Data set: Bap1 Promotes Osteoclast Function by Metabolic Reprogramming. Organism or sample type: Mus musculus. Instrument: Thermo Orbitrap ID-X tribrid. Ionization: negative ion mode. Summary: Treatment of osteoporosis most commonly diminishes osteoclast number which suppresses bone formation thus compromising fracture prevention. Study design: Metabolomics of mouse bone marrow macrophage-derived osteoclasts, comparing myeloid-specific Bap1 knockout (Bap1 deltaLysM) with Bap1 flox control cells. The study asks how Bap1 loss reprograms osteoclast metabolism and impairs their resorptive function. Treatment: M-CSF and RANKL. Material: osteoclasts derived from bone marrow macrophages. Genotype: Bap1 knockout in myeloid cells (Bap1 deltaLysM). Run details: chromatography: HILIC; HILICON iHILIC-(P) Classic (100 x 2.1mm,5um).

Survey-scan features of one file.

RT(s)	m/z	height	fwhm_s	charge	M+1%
340	281.249	2.3e4	12	-	-
340	493.052	2.2e4	7	-	-
340	86.514	2.0e4	8	-	-
340	75.009	2.0e4	10	-	-
340	126.905	1.9e4	15	-	-
340	249.055	1.8e4	10	-	-
340	96.977	1.8e4	7	-	-
340	114.936	1.6e4	33	-	-
340	152.002	1.5e4	10	-	-
340	175.047	1.4e4	7	-	-
340	164.000	1.2e4	23	-	-
340	445.981	1.1e4	8	-	-
340	119.025	1.1e4	26	-	-
340	162.982	1.1e4	24	-	-
340	241.217	1.1e4	8	-	-
340	68.014	1.0e4	15	-	-
340	260.023	1.0e4	12	-	-
340	110.025	8.2e3	10	-	-
340	225.062	7.7e3	7	-	-
340	106.041	7.7e3	17	-	-
340	115.040	7.3e3	17	-	-
340	94.030	7.0e3	10	-	-
340	207.990	6.5e3	10	-	-
340	92.022	6.5e3	20	-	-
340	85.004	6.1e3	12	-	-
340	269.212	6.1e3	14	-	-
340	96.985	5.6e3	12	-	-
340	154.087	5.6e3	25	-	-
340	221.155	4.9e3	12	-	-
340	239.140	4.4e3	24	-	-
340	140.986	4.3e3	8	-	-
340	171.066	4.1e3	8	-	-
342	93.009	3.4e4	8	-	-
342	91.030	2.8e4	31	-	-
342	101.024	2.8e4	15	-	-
342	99.020	2.2e4	12	-	-
342	143.035	2.1e4	12	-	-
342	424.033	2.0e4	7	-	-
342	266.088	2.0e4	7	-	-
342	77.014	1.6e4	7	-	-
